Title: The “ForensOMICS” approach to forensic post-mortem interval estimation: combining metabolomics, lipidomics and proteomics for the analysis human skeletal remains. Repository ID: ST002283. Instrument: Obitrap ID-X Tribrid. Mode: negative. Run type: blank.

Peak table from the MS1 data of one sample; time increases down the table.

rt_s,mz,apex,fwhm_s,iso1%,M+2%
745,1112.856,2.1e4,5,-,-
745,754.739,2.0e4,4,-,-
746,1179.849,2.3e4,20,-,-
746,913.580,2.2e4,3,-,-
746,1000.687,2.2e4,2,-,-
746,700.793,2.6e4,22,-,-
746,391.895,2.5e4,18,-,-
747,390.879,2.1e4,1,-,-
747,644.380,2.5e4,13,-,-
747,851.632,2.1e4,2,-,-
747,494.150,2.6e4,8,-,-
747,482.790,2.4e4,12,-,-
747,1118.864,2.2e4,5,-,-
747,1057.777,2.2e4,18,-,-
748,850.815,2.8e4,7,-,-
748,1145.814,2.6e4,3,71,-
748,420.898,2.4e4,6,-,-
748,398.885,2.3e4,22,-,-
748,730.814,2.2e4,6,-,-
748,634.888,2.0e4,3,-,-
748,1056.888,3.9e4,5,-,-
749,849.670,3.2e4,4,-,-
749,1187.869,2.3e4,5,-,-
749,913.578,2.4e4,4,-,-
750,710.822,2.4e4,5,-,-
750,941.777,3.0e4,4,67,-
750,496.830,2.8e4,3,-,-
750,1039.730,2.7e4,27,-,-
750,853.607,2.0e4,3,-,-
750,459.882,2.5e4,24,-,-
750,1112.854,2.2e4,3,-,-
751,1182.896,2.4e4,4,-,-
751,516.823,2.3e4,2,-,-
751,537.899,2.1e4,25,-,-
751,914.678,2.0e4,8,-,-
751,633.342,2.4e4,68,-,-
751,643.375,2.4e4,12,-,-
751,833.565,2.3e4,3,-,-
751,1122.886,2.1e4,16,-,-
751,840.470,2.1e4,5,-,-
